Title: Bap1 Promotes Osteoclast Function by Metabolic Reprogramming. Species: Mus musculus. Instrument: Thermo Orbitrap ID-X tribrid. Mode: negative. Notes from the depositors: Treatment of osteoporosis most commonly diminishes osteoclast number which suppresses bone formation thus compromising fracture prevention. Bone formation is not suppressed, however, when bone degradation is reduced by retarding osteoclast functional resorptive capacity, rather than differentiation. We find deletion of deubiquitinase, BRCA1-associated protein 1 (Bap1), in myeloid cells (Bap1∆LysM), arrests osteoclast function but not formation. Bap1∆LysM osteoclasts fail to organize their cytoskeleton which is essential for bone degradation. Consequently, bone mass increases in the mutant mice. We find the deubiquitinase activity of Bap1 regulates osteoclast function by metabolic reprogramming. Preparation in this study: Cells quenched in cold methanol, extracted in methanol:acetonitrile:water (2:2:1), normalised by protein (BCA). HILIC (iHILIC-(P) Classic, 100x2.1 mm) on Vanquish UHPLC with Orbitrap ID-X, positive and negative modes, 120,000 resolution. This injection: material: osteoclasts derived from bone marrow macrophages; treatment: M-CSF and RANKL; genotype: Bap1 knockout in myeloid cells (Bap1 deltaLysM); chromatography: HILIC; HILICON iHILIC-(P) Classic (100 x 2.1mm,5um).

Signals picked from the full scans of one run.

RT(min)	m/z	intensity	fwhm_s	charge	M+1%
3.75	741.535	5.3e3	9	-	-
3.78	135.031	1.7e4	14	-	-
3.78	743.531	6.4e3	7	-	-
3.78	134.074	5.2e3	14	-	-
3.78	201.113	4.0e3	66	-	-
3.78	267.087	4.0e3	12	-	-
3.78	185.093	2.6e3	28	-	-
3.78	83.026	2.0e3	26	-	-
3.81	166.064	3.3e4	9	-	-
3.81	268.071	2.6e4	14	-	-
3.81	173.497	2.2e4	10	-	-
3.81	384.268	2.1e4	9	-	-
3.81	274.062	1.2e4	14	-	-
3.81	374.253	8.6e3	9	-	-
3.81	276.059	8.1e3	14	-	-
3.81	571.131	7.5e3	12	-	-
3.81	387.170	7.4e3	5	-	-
3.81	126.031	6.9e3	24	-	-
3.81	581.257	6.7e3	7	-	-
3.81	174.986	6.1e3	9	-	-
3.81	141.021	5.5e3	32	-	-
3.81	304.048	5.2e3	12	-	-
3.81	386.265	4.9e3	7	-	-
3.81	156.999	4.5e3	12	-	-
3.81	151.051	4.0e3	9	-	-
3.81	606.343	4.0e3	7	-	-
3.81	175.061	3.6e3	22	-	-
3.81	133.052	3.5e3	17	-	-
3.81	113.989	3.5e3	35	-	-
3.81	93.560	3.1e3	9	-	-
3.81	94.005	2.5e3	15	-	-
3.81	161.082	2.4e3	15	-	-
3.81	115.076	2.3e3	23	-	-
3.81	101.036	2.2e3	24	-	-
3.84	713.509	3.8e4	9	1	47
3.84	152.002	2.8e4	9	-	-
3.84	239.140	7.2e3	12	-	-
3.84	290.776	5.5e3	15	-	-
3.84	199.038	5.2e3	12	-	-
3.84	646.313	5.1e3	12	-	-
3.84	112.999	4.5e3	65	-	-
3.84	297.193	4.0e3	12	-	-
3.84	98.974	4.0e3	42	-	-
3.84	93.561	3.4e3	9	-	-
3.84	156.030	2.4e3	10	-	-
3.84	215.129	2.1e3	23	-	-
3.84	268.060	2.0e3	12	-	-
3.87	320.092	7.3e3	12	-	-
3.87	344.035	7.2e3	10	-	-
3.87	514.674	6.3e3	7	2	66
3.87	255.032	3.0e3	7	-	-
3.87	245.103	2.9e3	17	-	-
3.87	328.169	2.4e3	56	-	-
3.87	199.134	2.2e3	14	-	-
3.87	207.072	1.4e3	23	-	-
3.89	254.698	1.4e4	9	-	-
3.89	215.033	1.0e4	16	-	-
3.89	156.041	7.6e3	54	-	-
3.89	460.177	5.4e3	10	-	-
3.89	426.691	5.3e3	9	-	-
3.89	238.085	3.9e3	10	-	-
3.89	330.166	3.8e3	24	-	-
3.89	273.135	2.0e3	19	-	-
3.92	89.024	3.2e4	14	-	-
3.92	162.982	2.0e4	12	-	-
3.92	75.009	1.6e4	28	-	-
3.92	252.942	1.3e4	26	1	24
3.92	501.666	1.1e4	9	-	-
3.92	595.142	5.8e3	7	-	-
3.92	275.935	5.5e3	19	-	-
3.92	132.946	4.5e3	38	-	-
3.92	251.945	3.7e3	18	-	-
3.92	160.061	3.4e3	23	-	-
3.92	167.067	3.1e3	25	-	-
3.92	215.068	2.6e3	21	-	-
3.92	197.808	2.3e3	7	-	-
3.92	242.115	2.1e3	14	-	-
3.92	278.125	2.0e3	7	-	-
3.95	105.019	2.0e4	12	-	-
3.95	217.030	3.8e3	14	-	-
3.95	231.046	2.9e3	16	-	-
3.95	300.187	1.7e3	9	-	-
3.98	229.049	8.2e3	16	-	-
3.98	205.075	5.0e3	26	-	-
3.98	311.912	3.7e3	23	-	-
3.98	196.038	2.5e3	14	-	-
3.98	320.161	2.3e3	9	-	-
3.98	234.931	2.1e3	23	-	-
3.98	268.131	2.0e3	23	-	-
4.01	198.954	3.1e4	30	-	-
4.01	168.061	1.7e4	19	-	-
4.01	129.019	9.0e3	38	-	-
4.01	137.035	6.8e3	7	-	-
4.01	356.915	2.3e3	14	-	-
4.01	346.207	1.8e3	7	-	-
4.04	350.109	3.0e4	12	1	11
4.04	210.932	1.9e4	23	-	-
4.04	266.090	1.6e4	11	-	-
4.04	256.094	1.2e4	7	-	-
4.04	108.902	4.6e3	25	-	-
4.04	386.086	4.2e3	9	-	-
4.04	110.899	3.2e3	26	-	-
4.04	326.072	2.9e3	9	-	-
4.04	200.951	2.5e3	26	-	-
4.04	80.975	1.8e3	14	-	-
4.04	278.929	1.7e3	11	-	-
4.04	130.091	1.5e3	7	-	-
4.04	99.009	1.2e3	12	-	-
4.07	258.075	3.6e4	11	1	8
4.07	94.925	3.4e4	21	-	-
4.07	342.567	3.3e4	9	2	25
4.07	173.057	2.5e4	21	-	-
4.07	96.969	1.7e4	7	-	-
4.07	182.057	1.4e4	9	-	-
4.07	222.098	8.1e3	13	-	-
4.07	197.958	7.7e3	28	-	-
4.07	254.939	6.8e3	37	-	-
4.07	447.210	5.7e3	9	-	-
4.07	425.125	4.6e3	9	-	-
4.07	287.136	4.4e3	7	-	-
4.07	199.954	3.3e3	19	-	-
4.07	286.912	2.9e3	25	-	-
4.07	154.062	2.6e3	14	-	-
4.07	188.093	2.5e3	7	-	-
4.07	156.030	2.0e3	40	-	-
4.07	138.067	1.9e3	9	-	-
4.07	138.033	1.5e3	11	-	-
4.07	223.029	1.2e3	11	-	-
4.10	331.126	2.2e4	7	-	-
4.10	140.976	2.0e4	19	-	-
4.10	75.009	1.8e4	11	-	-
4.10	208.029	1.4e4	7	-	-
4.10	360.033	9.3e3	11	-	-
4.10	96.922	5.2e3	28	-	-
4.10	390.134	4.9e3	7	-	-
4.10	128.999	4.6e3	71	-	-
4.10	233.078	4.3e3	5	-	-
4.10	209.934	4.3e3	23	-	-
4.10	96.972	3.4e3	14	-	-
4.10	362.030	3.1e3	11	-	-
4.10	282.056	2.9e3	9	-	-
4.10	227.093	2.3e3	21	-	-
4.13	70.946	3.8e4	18	-	-
4.13	132.030	3.1e4	9	-	-
4.13	72.943	3.0e4	18	-	-
4.13	142.973	2.1e4	20	-	-
4.13	87.973	2.1e4	18	-	-
4.13	89.970	1.4e4	18	-	-
4.13	238.039	1.2e4	7	-	-
4.13	134.866	1.0e4	28	-	-
4.13	144.970	7.8e3	21	-	-
4.13	366.104	7.2e3	7	-	-
4.13	193.979	5.3e3	19	-	-
4.13	188.101	5.2e3	7	-	-
4.13	111.056	4.0e3	9	-	-
4.13	179.050	3.4e3	12	-	-
4.13	171.041	3.4e3	14	-	-
4.13	127.943	1.9e3	18	-	-
4.16	239.004	2.8e4	9	-	-
4.16	163.025	2.2e4	7	-	-
4.16	116.035	2.1e4	59	-	-
4.16	179.056	1.5e4	7	-	-
4.16	132.954	1.2e4	14	-	-
4.16	149.045	1.1e4	7	-	-
4.16	191.093	9.5e3	7	-	-
4.16	238.007	7.4e3	7	-	-
4.16	131.046	6.9e3	12	-	-
4.16	346.162	6.0e3	9	-	-
4.16	236.079	5.4e3	14	-	-
4.16	135.033	4.8e3	9	-	-
4.16	138.860	2.2e3	16	-	-
4.16	328.151	1.8e3	16	-	-
4.16	289.129	1.5e3	23	-	-
4.19	136.892	3.8e4	7	-	-
4.19	269.014	3.6e4	5	-	-
4.19	302.136	3.5e4	9	-	-
4.19	132.868	3.5e4	21	-	-
4.19	342.096	3.4e4	7	2	24
4.19	685.203	3.3e4	7	1	29
4.19	245.115	3.2e4	9	-	-
4.19	162.982	2.3e4	18	-	-
4.19	88.004	2.1e4	9	-	-
4.19	227.104	2.1e4	7	-	-
4.19	278.055	1.4e4	5	-	-
4.19	293.114	1.2e4	7	-	-
4.19	207.051	1.1e4	7	-	-
4.19	173.496	1.1e4	12	-	-
4.19	145.062	1.0e4	7	-	-
4.19	136.863	1.0e4	25	-	-
4.19	161.057	8.1e3	14	-	-
4.19	215.093	7.8e3	9	-	-
4.19	308.099	7.0e3	12	-	-
4.19	126.003	7.0e3	5	-	-
4.19	410.113	6.6e3	7	-	-
4.19	187.061	5.8e3	9	-	-
4.19	229.072	5.7e3	12	-	-
4.19	316.152	5.6e3	16	-	-
4.19	272.089	5.2e3	5	-	-
4.19	202.083	5.0e3	7	-	-
4.19	258.064	4.6e3	14	-	-
4.19	217.108	4.4e3	9	-	-
4.19	177.077	2.9e3	12	-	-
4.19	220.083	2.6e3	12	-	-
4.19	175.072	2.5e3	11	-	-
4.19	105.046	2.1e3	34	-	-
4.19	171.077	2.0e3	29	-	-
4.19	277.129	2.0e3	13	-	-
4.19	140.072	1.9e3	36	-	-
4.19	153.067	1.8e3	16	-	-
4.22	111.020	2.5e4	9	-	-
4.22	101.024	2.2e4	12	-	-
4.22	75.009	2.2e4	31	-	-
4.22	88.040	1.8e4	12	-	-
4.22	117.019	1.5e4	81	-	-
4.22	279.053	1.4e4	7	-	-
4.22	382.082	1.4e4	7	-	-
4.22	152.996	1.2e4	9	-	-
4.22	119.035	1.1e4	43	-	-
4.22	356.120	9.5e3	5	-	-
4.22	170.997	9.2e3	50	-	-
4.22	219.087	5.3e3	5	-	-
4.22	261.088	5.1e3	5	-	-
4.22	203.093	5.0e3	9	-	-
4.22	222.044	5.0e3	11	-	-
4.22	201.077	4.5e3	11	-	-
4.22	233.103	4.2e3	9	-	-
4.22	141.030	3.7e3	16	-	-
4.22	169.087	3.4e3	27	-	-
4.22	231.088	3.4e3	12	-	-
4.22	195.811	2.9e3	14	-	-
4.22	138.020	2.8e3	39	-	-
4.22	179.054	2.5e3	40	-	-
4.22	112.004	2.1e3	34	-	-
4.22	180.066	1.5e3	18	-	-
4.25	98.967	2.0e4	5	-	-
4.25	243.062	1.8e4	14	-	-
4.25	357.087	1.2e4	7	-	-
4.25	200.068	1.1e4	5	-	-
4.25	433.194	9.7e3	9	-	-
4.25	316.981	9.5e3	9	-	-
4.25	245.044	9.0e3	7	-	-
4.25	165.039	7.5e3	9	-	-
4.25	396.099	5.0e3	7	-	-
4.25	174.957	3.7e3	22	-	-
4.25	284.125	3.4e3	9	-	-
4.25	143.046	2.6e3	11	-	-
4.25	263.089	2.2e3	11	-	-
4.25	152.012	2.1e3	20	-	-
4.28	101.024	2.5e4	9	-	-
4.28	159.041	2.4e4	7	-	-
4.28	190.051	1.8e4	7	1	21
4.28	144.045	5.7e3	11	-	-
4.28	371.102	4.9e3	13	-	-
4.28	108.045	2.3e3	34	-	-
4.28	100.004	1.8e3	38	-	-
4.28	135.050	1.7e3	27	-	-
4.28	199.061	1.7e3	27	-	-
4.28	79.030	1.7e3	11	-	-
4.31	98.025	2.1e4	27	-	-
4.31	194.906	2.1e4	9	-	-
4.31	99.020	1.7e4	13	-	-
4.31	185.012	1.2e4	9	-	-
4.31	371.103	7.7e3	7	-	-
4.31	96.009	5.2e3	76	-	-
4.31	180.033	4.5e3	9	-	-
4.31	96.976	4.1e3	11	-	-
4.31	172.062	1.8e3	20	-	-
4.31	127.076	1.8e3	31	-	-
4.34	151.061	1.9e4	5	1	11
4.34	300.039	1.6e4	7	-	-
4.34	158.534	5.1e3	7	-	-
4.34	215.056	4.7e3	23	-	-
4.34	335.110	4.2e3	7	-	-
4.34	168.050	4.2e3	38	-	-
4.34	376.066	3.6e3	7	-	-
4.34	153.030	3.3e3	31	-	-
4.34	253.047	2.9e3	20	-	-
4.34	307.115	2.8e3	20	-	-
4.34	124.052	2.2e3	14	-	-
4.34	86.037	2.0e3	7	-	-
4.34	147.056	1.7e3	18	-	-
4.37	93.009	3.7e4	70	1	4
4.37	154.947	1.6e4	32	-	-
4.37	332.146	8.3e3	11	-	-
4.37	454.316	7.0e3	14	1	31
4.37	144.030	5.6e3	11	-	-
4.37	336.898	4.8e3	29	-	-
4.37	241.094	4.3e3	9	-	-
4.37	232.065	2.7e3	7	-	-
4.37	373.172	2.7e3	20	-	-
4.37	371.230	2.6e3	7	-	-
4.37	314.111	2.5e3	7	-	-
4.37	333.012	2.3e3	11	-	-
4.37	408.162	2.2e3	11	-	-
4.37	94.990	2.0e3	15	-	-
4.37	155.947	2.0e3	25	-	-
4.37	277.931	1.7e3	20	-	-
4.37	148.051	1.6e3	29	-	-
4.37	339.200	1.5e3	20	-	-
4.40	88.040	2.0e4	16	-	-
4.40	123.056	4.3e3	45	-	-
4.40	99.045	3.9e3	39	-	-
4.40	262.039	3.5e3	5	-	-
4.40	323.092	2.7e3	7	-	-
4.40	189.077	2.4e3	34	-	-
4.43	74.025	3.1e4	20	-	-
4.43	195.050	3.1e4	5	1	24
4.43	116.050	1.5e4	11	1	12
4.43	187.038	6.6e3	13	-	-
4.43	225.065	6.2e3	9	-	-
4.43	142.066	4.7e3	9	-	-
4.43	117.030	4.6e3	11	-	-
4.43	141.020	3.9e3	11	-	-
4.43	255.035	3.4e3	13	-	-
4.43	97.029	1.4e3	11	-	-
4.46	83.025	3.8e4	16	-	-
4.46	89.025	3.8e4	11	-	-
4.46	112.052	3.0e4	18	-	-
4.46	99.020	2.0e4	24	-	-
4.46	179.056	1.3e4	9	-	-
4.46	174.956	4.5e3	7	-	-
4.46	571.132	4.0e3	9	-	-
4.46	577.281	3.9e3	7	-	-
4.46	455.099	3.3e3	9	-	-
4.46	181.029	2.4e3	9	-	-
4.46	192.911	1.9e3	24	-	-
4.46	287.034	1.8e3	16	-	-
4.46	185.155	1.5e3	24	-	-
4.46	194.046	1.5e3	25	-	-
4.46	159.093	1.4e3	7	-	-
4.49	139.984	3.8e4	7	-	-
4.49	194.906	3.6e4	23	-	-
4.49	386.114	3.3e4	9	1	12
4.49	116.928	2.8e4	22	-	-
4.49	454.318	6.5e3	24	-	-
4.49	299.025	6.1e3	9	-	-
4.49	272.883	5.9e3	27	-	-
4.49	199.001	5.3e3	9	-	-
4.49	195.906	5.1e3	31	-	-
4.49	302.055	4.7e3	9	-	-
4.49	369.087	4.5e3	7	-	-
4.49	110.036	3.9e3	38	-	-
4.49	377.001	3.5e3	5	-	-
4.49	199.098	2.3e3	36	-	-
4.49	280.236	1.5e3	32	-	-
4.52	116.071	3.3e4	7	-	-
4.52	165.040	2.4e4	7	-	-
4.52	172.958	1.4e4	32	-	-
4.52	144.975	7.6e3	51	-	-
4.52	196.074	5.3e3	9	-	-
4.52	141.020	4.3e3	14	-	-
4.52	146.082	3.7e3	11	-	-
4.52	113.061	3.6e3	41	-	-
4.52	156.946	3.3e3	24	-	-
4.52	117.929	3.0e3	31	-	-
4.52	156.001	2.9e3	55	-	-
4.52	201.052	2.5e3	11	-	-
4.52	173.957	2.0e3	24	-	-
4.52	162.045	2.0e3	11	-	-
4.52	161.082	1.5e3	29	-	-
4.52	202.120	1.4e3	11	-	-
4.52	257.925	1.3e3	16	-	-
4.52	146.036	1.2e3	14	-	-
4.55	179.997	8.3e3	14	-	-
4.55	131.046	8.2e3	11	-	-
4.55	157.098	7.6e3	9	-	-
4.55	152.002	6.4e3	16	-	-
4.55	245.051	3.7e3	7	-	-
4.55	426.994	3.3e3	9	-	-
4.55	204.033	3.2e3	7	-	-
4.55	184.109	2.9e3	7	-	-
4.55	133.052	2.6e3	25	-	-
4.55	171.006	2.2e3	13	-	-
4.55	191.067	2.0e3	7	-	-
4.55	273.883	1.5e3	11	-	-
4.55	122.061	1.4e3	27	-	-
4.58	340.045	1.7e4	9	-	-
4.58	306.076	1.7e4	13	-	-
4.58	93.001	1.1e4	31	-	-
4.58	426.286	1.0e4	22	-	-
4.58	100.986	1.0e4	54	-	-
4.58	420.144	8.2e3	14	-	-
4.58	198.008	6.9e3	14	-	-
4.58	152.534	6.2e3	11	-	-
4.58	466.134	5.1e3	9	-	-
4.58	365.001	4.3e3	9	-	-
4.58	349.017	3.7e3	7	-	-
4.58	257.055	3.2e3	7	-	-
4.58	419.008	3.2e3	7	-	-
4.58	345.995	3.2e3	9	-	-
4.58	137.940	2.8e3	29	-	-
4.58	115.076	2.5e3	32	-	-
4.58	138.987	2.4e3	34	-	-
4.58	374.103	2.2e3	13	-	-
4.58	117.056	1.9e3	22	-	-
4.58	99.009	1.9e3	16	-	-
4.58	336.327	1.7e3	22	-	-
4.58	87.020	1.7e3	25	-	-
4.58	245.034	1.4e3	16	-	-
4.58	159.103	1.2e3	24	-	-
